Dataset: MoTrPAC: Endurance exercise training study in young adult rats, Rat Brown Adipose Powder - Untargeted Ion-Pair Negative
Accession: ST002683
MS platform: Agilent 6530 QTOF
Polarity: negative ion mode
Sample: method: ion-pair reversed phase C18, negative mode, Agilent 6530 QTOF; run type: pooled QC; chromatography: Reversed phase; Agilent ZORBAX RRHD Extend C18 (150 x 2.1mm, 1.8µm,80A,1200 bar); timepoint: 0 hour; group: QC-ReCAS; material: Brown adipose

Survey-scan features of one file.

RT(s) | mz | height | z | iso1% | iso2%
592 | 361.129 | 3.2e3 | 1 | 34 | -
594 | 686.099 | 2.9e3 | 1 | 32 | -
595 | 545.972 | 3.9e3 | 1 | 9 | -
595 | 523.990 | 3.8e3 | 1 | 23 | -
596 | 448.005 | 8.1e3 | 1 | 18 | -
596 | 617.959 | 6.5e3 | 1 | 8 | -
596 | 897.016 | 5.1e3 | 1 | 27 | -
596 | 526.965 | 2.9e3 | - | - | -
596 | 441.042 | 2.0e3 | - | - | -
596 | 999.113 | 1.8e3 | - | - | -
597 | 702.937 | 3.6e3 | 1 | 21 | -
597 | 918.997 | 2.0e3 | 1 | 24 | -
597 | 530.006 | 2.0e3 | - | - | -
598 | 787.915 | 2.3e3 | - | - | -
599 | 611.943 | 2.4e3 | - | - | -
599 | 191.020 | 2.0e3 | - | - | -
604 | 141.017 | 2.9e3 | - | - | -
604 | 674.084 | 2.4e3 | 1 | 48 | -
604 | 488.870 | 1.9e3 | - | - | -
605 | 684.139 | 4.0e3 | 1 | 34 | 22
608 | 493.108 | 2.3e3 | - | - | -
611 | 305.024 | 1.8e3 | - | - | -
612 | 399.099 | 2.0e3 | - | - | -
613 | 143.992 | 3.2e3 | - | - | -
613 | 805.985 | 2.2e3 | - | - | -
613 | 957.969 | 1.9e3 | - | - | -
616 | 115.921 | 2.1e3 | - | - | -
619 | 124.984 | 5.6e3 | - | - | -
622 | 443.252 | 2.8e3 | - | - | -
624 | 326.194 | 4.0e3 | - | - | -
625 | 285.073 | 3.7e3 | - | - | -
626 | 325.066 | 3.7e3 | - | - | -
626 | 410.043 | 2.2e3 | - | - | -
630 | 911.765 | 2.5e3 | - | - | -
631 | 636.891 | 3.2e3 | - | - | -
631 | 721.867 | 3.0e3 | - | - | -
632 | 172.991 | 8.1e3 | - | - | -
632 | 551.912 | 2.8e3 | - | - | -
632 | 296.980 | 2.7e3 | - | - | -
632 | 466.935 | 2.6e3 | - | - | -
